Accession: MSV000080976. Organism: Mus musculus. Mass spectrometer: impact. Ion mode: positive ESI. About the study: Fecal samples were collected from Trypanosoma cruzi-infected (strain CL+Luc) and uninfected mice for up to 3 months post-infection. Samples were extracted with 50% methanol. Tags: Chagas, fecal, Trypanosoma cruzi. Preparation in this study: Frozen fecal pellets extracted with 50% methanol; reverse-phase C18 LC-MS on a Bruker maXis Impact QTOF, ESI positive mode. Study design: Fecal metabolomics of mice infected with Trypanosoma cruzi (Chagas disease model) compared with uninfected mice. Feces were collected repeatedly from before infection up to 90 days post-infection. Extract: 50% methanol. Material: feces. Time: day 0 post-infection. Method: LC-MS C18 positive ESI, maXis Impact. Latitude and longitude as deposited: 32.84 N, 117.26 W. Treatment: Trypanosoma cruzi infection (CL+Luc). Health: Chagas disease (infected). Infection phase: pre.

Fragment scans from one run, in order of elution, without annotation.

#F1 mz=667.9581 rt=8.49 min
99.0854:17 117.0596:12 117.0957:32 175.1362:22 186.1273:12 233.1765:13 389.2564:16 447.2586:13 505.3089:10 563.3532:13 610.4171:12 641.9363:17 664.4506:19 664.7620:70 664.9523:12 665.0963:100 665.4321:59 665.7601:33

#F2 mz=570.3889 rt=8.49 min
89.0651:63 117.0965:88 133.0878:53 175.1342:94 233.1755:59 313.2036:82 331.2132:94 389.2527:100 390.2633:58 393.2133:76 440.2616:59 447.2919:93 498.3194:78 505.3424:47 509.2936:58 567.3371:94 567.8625:65 568.3616:97

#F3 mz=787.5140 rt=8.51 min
99.0855:3 117.0959:9 157.1072:3 157.1258:4 158.0768:3 175.1370:8 186.1293:4 233.1775:3 389.2547:5 391.1949:3 447.2957:3 449.2339:4 507.2767:3 565.3221:3 681.4015:3 739.4410:3 740.4426:3 787.5127:100

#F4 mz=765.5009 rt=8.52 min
103.0429:4 115.0798:2 117.0949:8 157.1065:3 157.1282:2 175.1356:5 186.1284:3 233.1768:3 313.2019:3 389.2537:5 405.2111:2 447.2904:4 563.3827:2 579.3391:3 637.3647:3 695.4268:2 753.4610:3 765.5013:100

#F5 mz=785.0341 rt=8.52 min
87.0499:27 103.0437:20 115.0789:27 117.0957:55 157.1071:27 157.1258:18 175.1369:65 233.1771:38 389.2524:24 447.2939:21 449.2362:23 505.3339:17 681.4046:21 739.4409:16 781.0284:34 781.5290:100 782.0253:42 782.5162:22

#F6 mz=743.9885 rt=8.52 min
103.0434:2 117.0957:10 157.1272:3 175.1359:6 186.1269:2 215.1503:3 233.1771:2 291.2223:3 331.2137:2 389.2544:4 419.2283:3 447.2935:6 477.2697:3 505.3377:2 535.3033:2 651.3962:3 709.4322:4 743.9893:100

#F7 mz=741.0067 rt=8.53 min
87.0499:32 99.0857:50 103.0437:43 115.0783:57 117.0956:84 147.0714:28 157.1242:27 175.1373:100 186.1282:38 233.1783:55 389.2498:61 447.2975:53 477.2753:29 505.3353:42 651.3984:35 709.4322:44 737.5085:49 738.4939:29

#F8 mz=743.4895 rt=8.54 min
103.0430:2 117.0959:7 157.1054:2 157.1275:3 175.1375:5 186.1259:3 205.1103:2 233.1809:2 291.2207:2 389.2527:7 419.2297:2 447.2934:4 505.3401:2 535.3083:2 563.3777:3 593.3527:3 709.4380:4 743.4868:100

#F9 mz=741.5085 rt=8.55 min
87.0496:43 99.0846:57 103.0439:47 115.0804:47 117.0960:100 157.1228:51 175.1371:77 186.1270:54 233.1786:79 361.1882:42 371.2459:44 447.2964:76 477.2683:50 535.3044:51 593.3499:46 651.3948:70 709.4346:52 737.5004:43

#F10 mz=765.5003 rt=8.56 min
87.0495:4 99.0837:3 115.0769:3 117.0955:12 157.1251:4 175.1365:8 186.1278:8 233.1770:5 389.2510:4 390.2558:3 405.2098:4 447.2906:5 521.2939:4 579.3378:3 637.3695:5 695.4206:4 753.4559:4 765.5006:100

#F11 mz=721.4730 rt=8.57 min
103.0460:3 117.0947:9 133.0904:2 157.1069:2 157.1263:4 175.1382:5 233.1772:2 308.2952:2 313.1969:2 331.2116:2 371.2463:2 389.2550:4 433.2387:4 491.2959:3 549.3260:4 607.3712:2 718.4668:4 721.4747:100

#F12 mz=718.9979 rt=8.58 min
103.0447:57 108.0902:49 115.0806:33 117.0966:81 137.1113:28 157.1232:48 175.1366:100 186.1279:42 233.1803:52 313.2012:37 389.2558:63 447.2924:43 491.2853:31 505.3345:28 665.4117:44 666.4104:29 692.4623:32 715.4867:35

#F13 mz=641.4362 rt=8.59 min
81.0375:2 87.0503:2 117.0958:7 157.1086:2 175.1365:5 233.1814:3 313.2029:3 331.2120:2 389.2530:8 447.2948:7 448.2940:2 505.3347:3 563.3753:5 621.4138:3 622.4135:2 638.3998:2 639.7368:2 641.4364:100

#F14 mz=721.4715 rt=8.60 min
99.0845:2 117.0945:7 157.1063:2 157.1261:3 161.0885:3 175.1360:4 186.1249:3 233.1795:5 313.2039:2 331.2164:2 389.2570:2 447.2920:3 491.2880:2 549.3306:2 665.4069:4 692.4775:3 698.7938:2 721.4726:100

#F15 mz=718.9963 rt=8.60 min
87.0506:23 99.0838:25 103.0431:32 115.0807:38 117.0948:100 157.1292:28 175.1361:95 186.1275:23 233.1799:34 331.2101:34 389.2525:55 491.2826:27 492.2864:29 505.3347:30 607.3700:47 692.9725:32 715.4785:70 716.4846:24

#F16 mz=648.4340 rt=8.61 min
117.0962:23 175.1390:14 233.1750:7 313.2042:7 331.2164:10 389.2512:16 447.2985:8 505.3349:8 590.7313:10 591.0576:9 612.4142:40 612.9135:21 613.4196:11 621.4160:7 645.0719:14 645.4111:12 645.4726:9 648.4258:100

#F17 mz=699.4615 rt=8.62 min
99.0865:3 117.0596:2 117.0949:8 133.0896:4 157.1277:2 175.1378:6 233.1781:2 389.2457:3 447.2591:4 447.2877:4 448.2878:3 621.3884:4 639.7779:3 670.4534:3 679.4225:4 696.4490:2 697.1013:2 699.4620:100

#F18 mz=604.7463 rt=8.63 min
99.0848:21 117.0965:100 133.0915:33 144.0822:26 157.1067:28 175.1376:73 255.1585:30 313.2021:21 389.2493:51 437.2393:30 445.2840:24 447.2950:58 451.2194:25 462.2826:24 491.2985:31 505.3344:62 549.3610:21 553.3231:23

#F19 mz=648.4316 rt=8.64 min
89.0670:5 117.0952:7 133.0910:4 166.0941:8 175.1376:4 389.2466:6 447.2974:11 505.3324:4 563.3782:5 612.4179:26 612.9218:17 613.4228:10 644.7426:9 645.0815:48 645.4099:26 645.7555:11 646.0786:6 648.4254:100

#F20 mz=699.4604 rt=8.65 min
115.0803:3 117.0574:2 117.0954:6 157.1091:2 175.1370:5 186.1267:2 233.1788:3 331.2080:2 389.2141:3 389.2587:4 447.2633:3 447.2978:3 505.3017:3 505.3299:3 563.3408:2 621.3758:2 670.4603:3 699.4614:100

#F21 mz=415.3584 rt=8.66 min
111.1193:3 123.0849:3 135.0870:3 151.0795:100 152.0838:12 163.1179:3 177.0956:7 191.1105:36 192.1114:3 205.1234:7 413.2909:2

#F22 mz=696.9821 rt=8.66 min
108.0904:34 115.0809:36 117.0947:81 133.0909:37 175.1364:100 186.1112:30 233.1784:44 389.2203:36 389.2528:61 447.2615:32 505.3078:37 505.3412:34 563.3466:45 621.4008:35 670.4496:40 670.9671:37 679.4312:52 693.4851:57

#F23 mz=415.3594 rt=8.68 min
95.0894:3 123.0845:5 151.0798:100 152.0835:13 177.0944:7 191.1113:19 192.1156:4 205.1264:8 413.2922:3

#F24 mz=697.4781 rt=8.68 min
117.0591:37 117.0945:98 157.1279:48 175.1376:100 186.1279:35 331.2074:51 389.2149:53 389.2517:51 447.2553:52 447.2978:65 505.2901:36 505.3384:41 621.3820:53 670.4595:53 670.9627:40 679.4272:33 693.9681:76 694.4619:35

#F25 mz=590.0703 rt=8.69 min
87.0511:43 117.0948:92 133.0911:55 157.1274:43 175.1388:91 313.2004:51 331.2097:90 371.2382:52 389.2549:95 393.2129:51 429.2807:43 447.2928:100 505.3260:84 509.2992:44 527.3303:48 563.3760:53 587.5478:48 588.3558:43

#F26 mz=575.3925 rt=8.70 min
89.0668:37 115.0810:38 117.0954:100 157.1284:37 175.1364:30 177.1152:47 313.2000:33 331.2115:46 349.1822:28 389.2505:88 407.2213:35 447.2903:70 447.7733:27 503.3246:26 505.3307:73 523.3219:40 563.3773:35 573.4286:47

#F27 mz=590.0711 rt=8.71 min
87.0487:72 117.0954:93 133.0896:68 144.0818:41 175.1373:49 177.1156:70 313.1961:71 331.2104:48 389.2513:100 393.2101:71 411.2537:39 447.2957:87 469.2935:52 505.3402:73 563.3738:59 586.7060:71 587.5503:62 588.3666:45

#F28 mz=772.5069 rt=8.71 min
99.0864:3 117.0949:10 157.1079:4 157.1255:3 175.1364:6 186.1285:5 233.1778:4 361.1828:3 389.2504:3 419.2302:4 447.2941:4 505.3356:3 535.3068:4 651.3898:5 709.4333:3 710.4396:2 767.4736:2 772.5081:100

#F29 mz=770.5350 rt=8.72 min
99.0864:52 103.0448:34 115.0793:57 117.0945:100 157.1083:39 157.1253:54 175.1352:60 186.1263:32 233.1757:43 389.2543:41 419.2281:37 447.2950:41 477.2682:24 535.3101:37 593.3547:33 651.3981:56 709.4349:36 767.4760:42

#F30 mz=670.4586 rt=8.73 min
115.0811:4 117.0956:11 157.1070:4 175.1373:6 186.1278:4 233.1778:5 313.2035:3 389.2509:9 441.2629:4 447.2950:6 505.3273:5 563.3766:7 610.0795:3 610.4082:3 610.7429:4 621.4151:3 668.7460:6 670.4551:100

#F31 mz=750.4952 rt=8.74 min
117.0964:7 157.1089:2 175.1353:4 186.1278:3 233.1787:3 375.2011:2 389.2523:5 447.2908:5 505.3409:3 607.3622:3 665.4136:3 723.4559:3 747.4853:12 747.8198:13 748.1558:9 748.4869:7 748.8174:3 750.4939:100

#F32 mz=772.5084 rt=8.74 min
115.0796:3 117.0966:10 157.1063:3 157.1257:5 175.1376:6 186.1278:3 215.1493:3 233.1786:4 389.2507:5 419.2263:5 447.2926:5 477.2667:3 505.3370:4 563.3784:3 621.4184:4 651.4070:3 767.4690:4 772.5077:100

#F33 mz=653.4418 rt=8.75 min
87.0483:35 89.0641:33 103.0449:27 117.0959:100 133.0905:54 144.0801:33 175.1367:69 233.1788:37 363.2047:34 389.2531:81 447.2918:44 503.3197:34 505.3386:36 596.0689:39 621.4103:28 641.3754:39 650.4244:26 651.4188:29

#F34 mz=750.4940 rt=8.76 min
99.0855:3 117.0961:9 175.1373:5 186.1276:4 233.1799:4 389.2539:4 433.2430:3 447.2905:3 491.2882:3 665.4089:3 723.4531:4 724.4573:3 747.4890:12 747.8199:13 748.1573:11 748.4905:4 748.8243:3 750.4952:100

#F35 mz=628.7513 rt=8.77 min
87.0497:8 99.0849:6 117.0975:13 175.1352:6 233.1761:5 291.2172:5 389.2541:8 433.2825:5 447.2962:5 505.3412:7 563.3755:7 611.0688:5 621.4227:5 625.4079:75 625.7436:100 626.0794:42 626.4131:28 626.7493:9

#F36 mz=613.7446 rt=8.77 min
117.0953:31 133.0888:11 157.1247:9 175.1358:17 313.2049:13 371.2436:10 389.2527:22 407.1927:10 447.2929:14 505.3353:17 523.2782:11 563.3751:12 610.3864:9 610.7353:97 611.0703:100 611.4043:80 611.7381:14 612.0741:12

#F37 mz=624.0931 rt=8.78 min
87.0489:23 99.0866:18 115.0779:19 117.0964:41 133.0915:22 166.0960:16 175.1379:27 233.1793:29 371.2395:17 389.2521:36 419.2635:16 447.2927:37 451.2154:15 505.3367:26 620.7360:17 621.4049:32 622.0300:100 622.4193:16

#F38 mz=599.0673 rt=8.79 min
117.0949:37 133.0893:12 157.1247:14 175.1366:34 233.1779:14 331.2122:13 363.1648:17 371.2467:14 389.2521:22 447.2657:15 447.2955:28 483.2905:12 505.3386:19 563.3730:12 596.0602:100 596.3945:91 596.7266:67 597.0559:24

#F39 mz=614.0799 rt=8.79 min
87.0487:5 115.0805:6 117.0975:10 133.0893:7 157.1061:5 313.2010:5 331.2138:8 371.2397:6 389.2497:12 407.1870:6 447.2950:10 505.3331:14 563.3692:5 610.7334:70 611.0690:100 611.4034:45 611.7354:24 612.0635:10

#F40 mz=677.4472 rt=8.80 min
87.0490:7 99.0866:6 103.0427:11 115.0825:6 117.0953:15 133.0896:7 157.1283:7 175.1356:17 177.1199:10 389.2542:11 447.2909:7 461.2691:7 615.0875:7 621.4237:8 641.4376:26 641.9397:35 674.1047:6 677.4456:100

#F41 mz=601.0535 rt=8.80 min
87.0493:8 103.0426:6 117.0946:15 133.0900:6 137.1106:6 175.1347:14 233.1799:7 313.1985:6 331.2062:7 371.2393:9 389.2528:19 396.2268:7 421.2123:6 447.2935:19 505.3333:13 563.3755:11 595.3240:7 601.0552:100

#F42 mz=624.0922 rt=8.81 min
87.0492:29 99.0869:30 117.0960:90 133.0893:46 175.1367:70 233.1783:37 255.1613:31 313.2042:32 331.2122:28 389.2549:55 437.2365:30 447.2947:63 505.3326:56 563.3789:40 611.3619:44 621.4164:63 622.0273:100 622.4164:30

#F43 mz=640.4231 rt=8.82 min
115.0779:5 117.0959:10 157.1281:6 175.1373:9 177.1173:6 331.2085:6 389.2550:14 447.2949:9 484.2939:6 505.3344:11 513.3213:6 563.3792:7 597.3463:7 621.4175:8 637.4256:7 637.6795:7 638.3860:7 640.4202:100

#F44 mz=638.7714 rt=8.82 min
99.0863:33 115.0795:49 117.0944:96 133.0889:77 175.1368:81 177.1175:38 186.1313:41 371.2409:44 389.2525:100 397.2308:38 447.3007:75 505.3369:76 539.3044:44 563.3798:46 571.8504:33 621.4180:62 635.4210:91 635.7452:53

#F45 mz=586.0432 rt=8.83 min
87.0504:6 103.0448:6 117.0985:6 175.1355:11 299.1426:42 300.1435:7 331.2109:6 377.1730:6 389.2519:11 429.2864:7 447.2990:9 461.2774:6 505.3341:8 563.3651:8 582.7199:6 582.8690:20 583.3656:14 586.0424:100

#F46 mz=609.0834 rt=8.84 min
89.0658:30 117.0961:100 133.0906:33 175.1362:68 233.1797:33 313.2024:45 331.2099:42 371.2433:43 389.2556:65 393.2132:48 447.2957:89 451.2558:31 498.8143:30 505.3395:56 527.3286:28 563.3867:31 606.0579:35 606.3891:30

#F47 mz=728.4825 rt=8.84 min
117.0959:7 157.1098:3 175.1360:4 233.1793:3 313.2006:2 331.2126:4 371.2418:3 389.2155:4 389.2510:4 447.2649:4 505.2963:3 505.3345:3 563.3693:2 621.3865:3 679.4404:3 699.4781:3 703.7947:2 728.4822:100

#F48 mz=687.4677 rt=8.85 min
87.0497:25 99.0861:25 117.0956:100 133.0907:79 157.1303:43 175.1377:70 177.1162:34 233.1790:26 349.1880:28 391.2305:31 393.2052:28 629.4199:31 629.7548:27 667.4285:24 684.1072:30 684.4411:50 685.1138:22 685.2127:33

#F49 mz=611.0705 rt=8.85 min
87.0501:7 89.0655:6 117.0956:7 175.1365:6 233.1768:5 313.2016:7 331.2096:6 389.2542:16 393.2150:14 440.2685:7 447.2924:9 469.2948:4 505.3358:11 509.2968:6 563.3721:6 567.3401:8 608.0399:6 611.0689:100

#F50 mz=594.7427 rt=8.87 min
87.0500:42 89.0647:32 115.0795:44 117.0963:98 133.0904:44 144.0801:30 175.1361:86 233.1788:39 313.2038:36 349.1930:33 389.2491:71 447.2952:100 476.2934:28 505.3377:64 563.3752:54 591.3797:32 591.8823:27 592.3878:33

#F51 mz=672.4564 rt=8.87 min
89.0645:5 99.0857:6 117.0961:8 133.0890:10 144.0832:4 175.1362:9 177.1172:6 389.2533:5 449.2737:3 505.3361:5 614.7455:6 615.0807:7 653.4128:4 669.1035:4 669.4437:28 669.7659:6 669.9531:13 670.4568:100

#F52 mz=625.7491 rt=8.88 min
81.0366:8 89.0646:9 115.0799:11 117.0964:19 175.1359:9 331.2129:8 389.2541:19 447.2928:18 505.3373:13 520.3169:7 563.3757:11 570.7202:8 611.3638:12 622.0317:8 622.7162:7 623.0550:10 624.0366:19 625.7405:100

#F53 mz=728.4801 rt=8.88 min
87.0493:4 115.0798:3 117.0960:10 133.0921:4 157.1287:4 175.1372:11 186.1248:3 233.1774:6 313.1991:4 389.2585:4 447.2579:4 447.2999:6 563.3393:3 563.3820:4 699.4774:5 703.4634:4 703.7982:5 728.4818:100

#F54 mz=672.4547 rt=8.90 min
87.0507:5 89.0672:5 99.0851:10 115.0785:7 117.0955:12 133.0917:11 157.1264:6 175.1383:11 177.1155:6 389.2534:10 491.2988:5 563.3679:6 614.7502:5 615.0869:6 669.4483:28 669.7595:7 669.9521:20 670.4588:100

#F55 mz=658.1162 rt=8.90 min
89.0666:48 99.0856:73 117.0958:100 133.0902:61 157.1239:28 175.1356:59 233.1776:35 349.1852:34 389.2473:54 433.2859:28 447.2966:41 462.2645:29 463.2921:29 563.3730:41 651.4279:28 654.7572:38 655.4265:37 655.7556:31

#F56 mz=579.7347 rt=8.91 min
87.0497:54 99.0866:32 117.0952:85 144.0824:45 175.1358:43 233.1768:37 299.1396:89 313.2004:32 331.2123:52 332.2184:33 389.2528:100 421.2437:31 447.2922:86 479.2890:30 505.3335:62 537.3307:35 563.3821:41 576.7051:46

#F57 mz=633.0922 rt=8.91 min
99.0854:31 103.0455:28 117.0956:80 133.0895:39 157.1271:42 175.1356:41 233.1802:40 331.1120:28 338.0893:28 389.2522:47 447.2937:50 505.3350:42 563.3327:32 621.3752:27 630.0834:100 630.4139:84 630.7461:69 631.0751:26

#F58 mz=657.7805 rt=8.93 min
89.0646:47 99.0857:56 108.0908:41 117.0963:100 133.0900:78 157.1260:38 175.1378:93 177.1169:43 233.1804:49 313.1989:57 331.2118:48 333.1948:36 389.2523:57 447.2956:82 505.3346:63 513.3082:43 654.4168:47 655.4299:50

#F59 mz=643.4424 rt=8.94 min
87.0490:31 99.0848:44 115.0799:31 117.0954:100 133.0909:77 175.1380:94 305.1573:30 377.2148:31 389.2555:58 391.2350:50 432.2734:32 447.2907:60 505.3317:45 563.3778:31 640.0740:31 640.4186:87 640.7415:40 641.4337:40

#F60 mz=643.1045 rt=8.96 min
87.0492:42 115.0808:48 117.0963:100 133.0893:66 175.1387:78 177.1165:45 233.1771:35 389.2534:66 447.2910:66 449.2716:30 505.3344:57 563.3773:44 611.3625:32 621.4193:30 637.4197:31 640.0795:46 640.4130:57 641.4283:36

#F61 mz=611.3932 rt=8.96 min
87.0492:15 117.0969:12 133.0910:8 157.1097:4 175.1365:13 177.1170:6 233.1786:5 313.2006:6 363.1634:5 389.2455:4 447.2962:8 505.3388:8 521.3259:4 564.3636:6 588.3845:5 609.0308:4 609.3752:4 611.3910:100

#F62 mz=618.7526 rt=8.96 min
99.0858:17 103.0436:15 117.0947:28 133.0897:16 157.1255:16 175.1362:25 233.1797:11 313.1996:12 331.2142:15 371.2360:11 389.2462:30 447.2991:21 505.3353:24 563.3776:13 615.4071:85 615.7401:100 616.0767:80 616.4116:18

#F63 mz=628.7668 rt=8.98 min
87.0499:43 99.0853:46 115.0816:46 117.0955:100 133.0911:39 144.0812:36 157.1254:39 175.1379:58 313.2000:33 331.1065:53 389.2515:53 393.2112:33 447.2949:63 505.3308:38 563.3802:35 625.4120:46 625.7411:40 626.4025:35

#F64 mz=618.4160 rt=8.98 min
87.0491:9 115.0824:12 117.0950:12 133.0915:7 175.1370:11 331.2107:7 371.2375:8 389.2534:15 447.2951:19 505.3379:10 512.3036:7 563.3870:8 615.0641:12 615.4044:100 615.7428:89 616.0790:74 616.4092:21 616.7407:8

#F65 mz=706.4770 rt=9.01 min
89.0649:39 99.0858:32 115.0791:27 117.0962:100 133.0900:58 157.1259:31 175.1352:43 177.1164:34 233.1794:23 363.2025:21 389.2448:39 447.2915:20 505.3232:20 648.7789:21 653.4150:19 670.4521:22 703.4650:27 703.7838:28

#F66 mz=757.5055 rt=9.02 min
99.0852:5 108.0920:5 115.0813:6 117.0961:16 157.1264:6 175.1377:9 186.1278:9 233.1789:9 313.2031:5 331.2111:6 389.2567:7 447.2961:8 467.3117:5 505.3326:5 563.3751:6 621.4183:5 737.4921:7 757.4994:100

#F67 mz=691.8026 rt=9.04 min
87.0498:34 99.0859:59 115.0807:31 117.0951:100 133.0905:76 157.1269:51 175.1366:76 177.1164:31 233.1775:49 389.2512:52 419.2600:36 447.2939:52 505.3360:42 565.3561:30 621.4167:32 679.4560:37 688.7785:59 689.4524:46

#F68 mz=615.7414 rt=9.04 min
115.0794:7 117.0953:12 133.0917:5 157.1090:6 175.1371:9 313.2022:6 331.2131:5 349.1878:7 389.2525:16 407.2255:6 447.2858:10 476.2922:7 505.3332:11 523.3107:5 563.3790:10 592.8846:4 612.4010:6 615.7418:100

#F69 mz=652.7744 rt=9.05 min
87.0499:33 99.0849:42 115.0800:43 117.0942:100 133.0905:63 157.1274:39 175.1375:89 177.1185:39 389.2516:65 447.2942:37 505.3319:36 563.3621:42 621.4171:34 630.4163:53 630.7560:46 649.4152:82 649.7485:52 650.4165:51

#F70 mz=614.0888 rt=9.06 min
99.0849:17 117.0960:55 133.0886:23 175.1359:24 349.1839:28 355.0709:19 389.2487:51 407.2281:28 418.2553:19 447.2893:72 476.3026:17 505.3317:43 563.3721:20 581.3528:18 611.0705:27 611.3912:100 611.8925:59 612.3975:31

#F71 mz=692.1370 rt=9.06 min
89.0649:43 99.0847:55 115.0795:30 117.0955:85 133.0910:100 157.1267:47 175.1403:71 177.1152:54 233.1802:33 389.2535:30 435.2566:31 447.2916:45 505.3346:43 621.4219:34 639.3978:29 688.7764:27 689.1185:51 689.4559:43

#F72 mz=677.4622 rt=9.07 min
89.0633:45 115.0803:31 117.0948:100 133.0894:69 151.0890:30 157.1281:38 175.1355:37 177.1179:43 389.2515:28 447.2922:30 449.2688:27 505.3334:25 521.3289:25 565.3571:26 653.4095:37 667.4264:31 674.1011:31 674.4355:75

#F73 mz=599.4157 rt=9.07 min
117.0955:100 133.0904:90 175.1370:99 233.1778:61 305.1607:49 363.1993:46 367.2191:34 371.2384:40 389.2531:70 390.2563:35 425.2610:33 447.2949:87 479.2826:32 505.3404:80 512.8333:47 563.3759:67 595.3627:51 596.3909:51

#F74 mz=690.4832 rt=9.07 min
81.0362:24 89.0645:25 99.0847:45 115.0803:33 117.0956:100 133.0915:36 166.0921:26 175.1375:49 177.1151:25 393.2063:24 447.2927:40 505.3355:46 507.3175:25 623.3898:26 651.4169:36 688.1036:26 688.4428:59 688.7754:38
